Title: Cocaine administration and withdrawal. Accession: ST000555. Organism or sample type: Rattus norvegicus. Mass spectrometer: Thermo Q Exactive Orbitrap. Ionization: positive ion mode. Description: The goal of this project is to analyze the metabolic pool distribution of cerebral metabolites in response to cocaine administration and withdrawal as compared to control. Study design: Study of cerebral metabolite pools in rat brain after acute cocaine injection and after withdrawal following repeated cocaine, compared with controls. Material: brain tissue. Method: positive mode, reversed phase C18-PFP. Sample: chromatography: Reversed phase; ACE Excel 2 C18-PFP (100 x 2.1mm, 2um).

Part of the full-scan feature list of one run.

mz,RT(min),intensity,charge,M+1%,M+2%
615.2,2.59,2.6e4,-,-,-
729.0,2.59,2.4e4,-,-,-
679.0,2.59,2.4e4,-,-,-
577.0,2.59,9.2e4,-,-,-
110.2,2.59,7.7e4,-,-,-
474.7,2.59,5.1e4,-,-,-
600.7,2.59,5.0e4,-,-,-
653.9,2.59,4.1e4,-,-,-
570.7,2.59,4.0e4,-,-,-
245.0,2.59,3.9e4,-,-,-
774.7,2.59,3.6e4,1,46,-
803.7,2.59,3.5e4,-,-,-
319.1,2.59,3.4e4,-,-,-
609.0,2.59,3.3e4,-,-,-
758.3,2.59,3.3e4,-,-,-
616.5,2.59,3.2e4,-,-,-
790.6,2.59,2.9e4,-,-,-
596.2,2.59,2.7e4,-,-,-
508.9,2.59,2.7e4,-,-,-
792.3,2.59,2.6e4,-,-,-
833.4,2.59,2.6e4,-,-,-
788.9,2.59,2.4e4,-,-,-
400.9,2.60,8.7e4,-,-,-
596.9,2.60,6.6e4,-,-,-
706.1,2.60,5.8e4,-,-,-
622.9,2.60,4.9e4,-,-,-
638.4,2.60,4.6e4,-,-,-
366.8,2.60,4.6e4,-,-,-
216.2,2.60,4.3e4,-,-,-
755.0,2.60,4.2e4,-,-,-
639.3,2.60,4.1e4,-,-,-
291.2,2.60,3.8e4,-,-,-
646.1,2.60,3.7e4,-,-,-
611.0,2.60,3.5e4,-,-,-
453.1,2.60,3.1e4,-,-,-
642.9,2.60,3.0e4,-,-,-
627.4,2.60,2.7e4,-,-,-
714.3,2.60,2.7e4,-,-,-
694.7,2.60,2.4e4,-,-,-
399.0,2.61,8.3e4,-,-,-
644.8,2.61,5.3e4,-,-,-
316.0,2.61,5.0e4,-,-,-
785.8,2.61,4.7e4,-,-,-
657.4,2.61,4.6e4,-,-,-
854.1,2.61,4.4e4,1,44,-
658.1,2.61,3.3e4,-,-,-
703.6,2.61,3.0e4,-,-,-
324.3,2.61,2.8e4,-,-,-
757.3,2.61,2.4e4,-,-,-
393.3,2.61,9.3e4,-,-,-
612.3,2.61,8.5e4,-,-,-
217.1,2.61,6.4e4,-,-,-
598.7,2.61,5.0e4,-,-,-
711.7,2.61,4.3e4,1,67,-
785.1,2.61,4.2e4,-,-,-
318.2,2.61,3.3e4,-,-,-
302.0,2.61,3.2e4,-,-,-
287.0,2.61,2.9e4,-,-,-
568.3,2.61,2.7e4,-,-,-
650.7,2.61,2.4e4,-,-,-
195.1,2.62,6.8e4,-,-,-
194.2,2.62,5.3e4,-,-,-
182.1,2.62,3.3e4,-,-,-
218.1,2.62,3.3e4,-,-,-
210.0,2.62,3.0e4,-,-,-
174.2,2.62,2.7e4,-,-,-
908.7,2.62,2.5e4,-,-,-
453.7,2.63,1.0e5,-,-,-
599.7,2.63,8.4e4,-,-,-
158.2,2.63,5.3e4,-,-,-
566.3,2.63,4.5e4,-,-,-
454.4,2.63,3.3e4,-,-,-
311.3,2.63,6.2e4,-,-,-
712.0,2.63,5.3e4,-,-,-
578.0,2.63,5.2e4,-,-,-
312.3,2.63,4.1e4,-,-,-
911.1,2.63,3.5e4,-,-,-
631.6,2.63,3.1e4,-,-,-
595.4,2.63,2.9e4,-,-,-
663.4,2.63,2.8e4,-,-,-
893.1,2.63,2.8e4,1,73,-
583.6,2.63,2.5e4,-,-,-
442.8,2.64,4.9e4,-,-,-
333.2,2.64,3.8e4,-,-,-
514.8,2.64,3.3e4,-,-,-
550.6,2.64,3.3e4,-,-,-
95.3,2.65,7.1e4,-,-,-
400.0,2.65,4.9e4,-,-,-
569.0,2.65,3.0e4,-,-,-
725.3,2.65,2.7e4,-,-,-
179.2,2.65,2.6e4,-,-,-
195.9,2.65,1.2e5,-,-,-
327.2,2.65,4.9e4,-,-,-
349.3,2.65,3.2e4,-,-,-
929.8,2.65,3.1e4,-,-,-
595.9,2.66,8.6e4,-,-,-
580.1,2.66,4.4e4,-,-,-
569.8,2.66,4.1e4,-,-,-
706.3,2.66,2.9e4,1,46,-
794.4,2.66,2.6e4,-,-,-
164.1,2.66,2.5e4,-,-,-
295.2,2.67,9.7e4,1,19,-
209.2,2.67,5.4e4,-,-,-
670.9,2.67,4.3e4,-,-,-
162.1,2.67,3.2e4,-,-,-
213.0,2.67,2.8e4,-,-,-
581.9,2.67,2.7e4,-,-,-
517.1,2.67,2.4e4,-,-,-
529.4,2.67,6.0e4,-,-,-
502.2,2.67,5.7e4,-,-,-
547.7,2.67,3.4e4,-,-,-
836.5,2.67,3.2e4,-,-,-
793.5,2.67,2.7e4,-,-,-
596.6,2.67,2.4e4,-,-,-
529.9,2.68,6.3e4,-,-,-
391.1,2.68,5.4e4,-,-,-
224.1,2.68,3.5e4,-,-,-
671.4,2.68,3.0e4,-,-,-
565.5,2.68,3.0e4,-,-,-
503.8,2.68,2.6e4,-,-,-
205.0,2.69,3.9e4,-,-,-
404.2,2.69,2.5e4,1,39,-
534.2,2.69,2.5e4,-,-,-
212.2,2.69,6.8e4,-,-,-
392.3,2.69,4.5e4,-,-,-
975.8,2.69,3.4e4,-,-,-
177.1,2.69,2.8e4,-,-,-
588.0,2.70,1.1e5,1,24,-
656.0,2.70,7.4e4,-,-,-
539.6,2.70,6.6e4,1,16,-
488.2,2.70,5.1e4,-,-,-
447.5,2.70,3.9e4,1,40,-
446.5,2.70,3.0e4,-,-,-
592.3,2.70,2.6e4,-,-,-
529.0,2.71,9.5e4,-,-,-
673.4,2.71,4.3e4,-,-,-
466.3,2.71,2.8e4,-,-,-
273.2,2.71,2.6e4,-,-,-
593.6,2.71,5.9e4,-,-,-
771.0,2.71,5.4e4,-,-,-
105.1,2.71,3.9e4,-,-,-
674.7,2.71,3.6e4,-,-,-
526.2,2.71,3.5e4,-,-,-
769.9,2.71,3.2e4,-,-,-
690.4,2.71,2.6e4,-,-,-
460.8,2.72,4.4e4,-,-,-
943.8,2.72,3.8e4,-,-,-
932.3,2.72,3.7e4,-,-,-
262.0,2.72,3.6e4,-,-,-
230.2,2.72,3.4e4,-,-,-
415.6,2.72,3.4e4,-,-,-
423.6,2.72,3.2e4,-,-,-
997.8,2.72,3.1e4,-,-,-
511.9,2.72,2.9e4,-,-,-
347.9,2.73,9.7e4,1,35,-
724.6,2.73,7.5e4,-,-,-
928.8,2.73,4.0e4,-,-,-
792.2,2.73,3.4e4,-,-,-
852.9,2.73,3.3e4,-,-,-
233.4,2.73,3.3e4,-,-,-
312.8,2.73,2.8e4,-,-,-
967.1,2.73,2.7e4,-,-,-
773.0,2.73,2.4e4,-,-,-
231.2,2.73,1.2e5,-,-,-
154.2,2.73,1.1e5,-,-,-
259.9,2.73,8.0e4,-,-,-
369.9,2.73,4.4e4,-,-,-
344.0,2.73,4.2e4,-,-,-
369.1,2.73,3.7e4,-,-,-
735.8,2.73,3.2e4,-,-,-
623.5,2.73,3.0e4,-,-,-
259.3,2.73,2.9e4,-,-,-
885.8,2.73,2.9e4,-,-,-
959.2,2.73,2.7e4,-,-,-
386.2,2.73,2.6e4,-,-,-
802.8,2.73,2.5e4,-,-,-
977.8,2.73,2.4e4,1,41,-
367.6,2.74,1.2e5,-,-,-
931.6,2.74,1.1e5,-,-,-
350.9,2.74,1.0e5,-,-,-
350.0,2.74,5.8e4,-,-,-
722.9,2.74,5.5e4,-,-,-
351.9,2.74,5.3e4,-,-,-
156.2,2.74,4.8e4,-,-,-
939.5,2.74,4.4e4,1,93,-
232.0,2.74,3.9e4,-,-,-
995.4,2.74,3.5e4,1,73,-
352.9,2.74,3.4e4,-,-,-
721.3,2.74,2.9e4,-,-,-
796.2,2.74,2.4e4,-,-,-
437.9,2.75,8.0e4,-,-,-
704.8,2.75,7.7e4,1,52,-
954.5,2.75,5.7e4,-,-,-
695.9,2.75,3.6e4,-,-,-
701.2,2.75,3.2e4,-,-,-
989.5,2.75,3.0e4,-,-,-
929.6,2.75,2.5e4,-,-,-
692.1,2.75,5.8e4,-,-,-
458.4,2.75,3.4e4,-,-,-
425.9,2.75,3.0e4,-,-,-
937.3,2.75,2.5e4,1,95,-
95.0,2.76,5.8e4,-,-,-
672.4,2.76,5.5e4,-,-,-
573.4,2.76,5.4e4,-,-,-
543.7,2.76,5.2e4,-,-,-
260.1,2.76,4.7e4,-,-,-
659.3,2.76,4.7e4,-,-,-
666.0,2.76,4.5e4,1,64,-
892.6,2.76,3.9e4,1,39,-
682.6,2.76,3.5e4,-,-,-
504.3,2.76,3.3e4,-,-,-
718.8,2.76,3.2e4,-,-,-
876.5,2.76,2.9e4,-,-,-
148.2,2.76,2.9e4,-,-,-
697.4,2.76,2.6e4,-,-,-
184.0,2.77,5.6e4,-,-,-
532.4,2.77,5.6e4,-,-,-
654.9,2.77,5.3e4,-,-,-
457.3,2.77,4.8e4,-,-,-
533.2,2.77,3.9e4,-,-,-
527.1,2.77,2.7e4,-,-,-
815.0,2.77,2.7e4,-,-,-
573.9,2.77,2.7e4,-,-,-
497.5,2.77,2.6e4,-,-,-
688.3,2.77,2.5e4,-,-,-
765.1,2.77,2.5e4,-,-,-
396.7,2.77,8.8e4,-,-,-
574.9,2.77,5.4e4,-,-,-
642.7,2.77,4.5e4,-,-,-
339.3,2.77,4.2e4,-,-,-
349.2,2.77,2.9e4,-,-,-
125.1,2.77,2.8e4,-,-,-
595.3,2.77,2.5e4,-,-,-
373.1,2.78,9.7e4,1,34,-
531.3,2.78,6.2e4,-,-,-
766.2,2.78,4.6e4,-,-,-
238.1,2.78,8.4e4,-,-,-
653.0,2.78,5.0e4,-,-,-
332.1,2.78,4.9e4,-,-,-
239.2,2.78,3.4e4,-,-,-
790.6,2.78,3.3e4,-,-,-
240.2,2.78,2.9e4,-,-,-
494.0,2.78,2.7e4,-,-,-
594.1,2.78,2.6e4,-,-,-
576.8,2.78,2.6e4,-,-,-
334.2,2.79,4.4e4,-,-,-
435.4,2.79,4.3e4,-,-,-
561.2,2.79,3.6e4,-,-,-
299.3,2.79,3.0e4,-,-,-
473.2,2.79,3.0e4,-,-,-
986.2,2.79,3.0e4,-,-,-
963.9,2.79,2.8e4,-,-,-
513.4,2.79,2.7e4,-,-,-
556.4,2.79,2.6e4,-,-,-
323.2,2.80,5.5e4,1,20,-
510.6,2.80,4.9e4,-,-,-
714.0,2.80,4.6e4,1,45,-
493.6,2.80,4.1e4,-,-,-
668.7,2.80,3.4e4,-,-,-
684.5,2.80,3.1e4,-,-,-
592.1,2.81,1.1e5,1,27,-
531.7,2.81,8.8e4,-,-,-
714.5,2.81,8.0e4,1,26,-
563.6,2.81,7.5e4,-,-,-
161.1,2.81,7.3e4,-,-,-
619.7,2.81,4.8e4,-,-,-
429.1,2.81,4.7e4,-,-,-
751.1,2.81,4.6e4,1,53,-
820.0,2.81,4.4e4,-,-,-
982.8,2.81,3.8e4,1,88,-
833.4,2.81,2.4e4,1,73,-
178.1,2.81,7.3e4,-,-,-
520.9,2.81,3.5e4,-,-,-
847.7,2.81,2.7e4,-,-,-
742.7,2.81,2.5e4,-,-,-
551.2,2.81,2.4e4,-,-,-
522.1,2.82,7.1e4,-,-,-
371.2,2.82,6.1e4,-,-,-
665.3,2.82,4.4e4,-,-,-
819.4,2.82,3.6e4,-,-,-
546.2,2.82,3.5e4,-,-,-
564.3,2.82,3.2e4,-,-,-
817.6,2.82,3.1e4,-,-,-
693.1,2.82,3.0e4,-,-,-
603.2,2.82,2.8e4,-,-,-
372.5,2.82,2.7e4,-,-,-
488.7,2.82,2.7e4,-,-,-
512.2,2.82,2.7e4,-,-,-
628.2,2.82,2.6e4,1,50,-
971.7,2.83,5.4e4,-,-,-
574.4,2.83,5.0e4,-,-,-
165.1,2.83,4.7e4,-,-,-
672.8,2.83,4.5e4,-,-,-
485.8,2.83,4.4e4,-,-,-
768.3,2.83,3.7e4,-,-,-
402.3,2.83,3.6e4,-,-,-
665.8,2.83,3.5e4,-,-,-
430.2,2.83,3.4e4,-,-,-
459.0,2.83,3.4e4,1,33,-
440.5,2.83,3.3e4,-,-,-
229.1,2.83,3.2e4,-,-,-
606.4,2.83,2.5e4,-,-,-
340.3,2.83,5.0e4,-,-,-
212.1,2.83,4.7e4,-,-,-
394.0,2.83,4.1e4,-,-,-
693.5,2.83,4.1e4,-,-,-
534.5,2.83,3.8e4,-,-,-
524.1,2.83,3.6e4,-,-,-
865.4,2.83,3.4e4,-,-,-
301.2,2.83,3.0e4,-,-,-
835.7,2.83,2.9e4,-,-,-
555.7,2.83,2.4e4,-,-,-
509.4,2.84,7.4e4,-,-,-
454.3,2.84,6.3e4,-,-,-
634.6,2.84,6.2e4,-,-,-
651.6,2.84,4.4e4,-,-,-
315.2,2.84,4.0e4,-,-,-
562.4,2.84,3.2e4,-,-,-
747.0,2.84,3.2e4,1,68,-
980.4,2.84,3.0e4,1,62,-
733.2,2.84,2.7e4,-,-,-
610.6,2.84,2.7e4,-,-,-
523.2,2.84,2.7e4,-,-,-
408.2,2.84,2.6e4,-,-,-
868.0,2.84,2.5e4,-,-,-
605.0,2.85,6.0e4,-,-,-
701.9,2.85,4.7e4,-,-,-
698.4,2.85,3.9e4,-,-,-
812.8,2.85,2.8e4,1,58,-
933.3,2.85,2.5e4,-,-,-
538.5,2.85,7.9e4,-,-,-
846.2,2.85,5.2e4,1,41,-
426.4,2.85,3.9e4,-,-,-
276.2,2.85,3.5e4,-,-,-
620.2,2.85,3.4e4,-,-,-
675.5,2.85,2.8e4,-,-,-
237.2,2.85,2.6e4,-,-,-
709.8,2.86,7.2e4,1,41,21
508.1,2.86,6.6e4,-,-,-
526.7,2.86,6.2e4,-,-,-
860.7,2.86,4.9e4,-,-,-
622.0,2.86,4.9e4,-,-,-
194.1,2.86,4.4e4,-,-,-
244.1,2.86,3.9e4,-,-,-
846.0,2.86,3.6e4,1,60,-
209.1,2.86,3.5e4,-,-,-
651.2,2.86,3.1e4,-,-,-
333.2,2.86,3.0e4,-,-,-
602.8,2.86,2.7e4,-,-,-
475.9,2.87,5.9e4,1,41,-
271.1,2.87,5.8e4,-,-,-
774.9,2.87,5.2e4,-,-,-
806.2,2.87,4.5e4,-,-,-
772.7,2.87,3.1e4,-,-,-
622.6,2.87,2.5e4,-,-,-
907.3,2.87,2.4e4,-,-,-
399.2,2.87,7.5e4,1,26,-
605.7,2.87,7.4e4,1,36,-
717.5,2.87,5.0e4,-,-,-
152.2,2.87,4.4e4,-,-,-
659.5,2.87,4.4e4,-,-,-
397.0,2.87,3.4e4,-,-,-
901.1,2.87,3.2e4,-,-,-
447.2,2.87,2.6e4,-,-,-
634.9,2.88,1.1e5,1,28,-
546.8,2.88,6.7e4,1,29,-
728.5,2.88,4.7e4,-,-,-
668.2,2.88,3.3e4,-,-,-
437.7,2.88,3.2e4,-,-,-
602.1,2.89,8.6e4,-,-,-
628.0,2.89,7.5e4,-,-,-
401.7,2.89,6.0e4,-,-,-
568.4,2.89,3.6e4,-,-,-
645.9,2.89,3.5e4,-,-,-
278.2,2.89,3.0e4,-,-,-
837.7,2.89,2.9e4,-,-,-
461.3,2.89,2.5e4,-,-,-
700.2,2.89,2.4e4,-,-,-
793.0,2.89,9.7e4,-,-,-
667.7,2.89,9.6e4,-,-,-
474.1,2.89,7.6e4,1,24,-
314.2,2.89,6.8e4,-,-,-
761.0,2.89,4.6e4,-,-,-
670.0,2.89,4.2e4,-,-,-
645.3,2.89,3.9e4,-,-,-
999.6,2.89,2.8e4,-,-,-
542.2,2.89,2.5e4,-,-,-
822.9,2.89,2.4e4,-,-,-
625.0,2.90,4.8e4,1,32,-
641.8,2.90,4.3e4,-,-,-
793.6,2.90,4.2e4,-,-,-
768.5,2.90,3.6e4,-,-,-
635.7,2.90,2.9e4,-,-,-
617.5,2.91,4.4e4,1,40,-
468.7,2.91,4.1e4,1,34,-
529.2,2.91,4.0e4,-,-,-
575.0,2.91,3.2e4,-,-,-
330.2,2.91,2.5e4,-,-,-
327.2,2.91,2.5e4,-,-,-
164.1,2.91,3.9e4,-,-,-
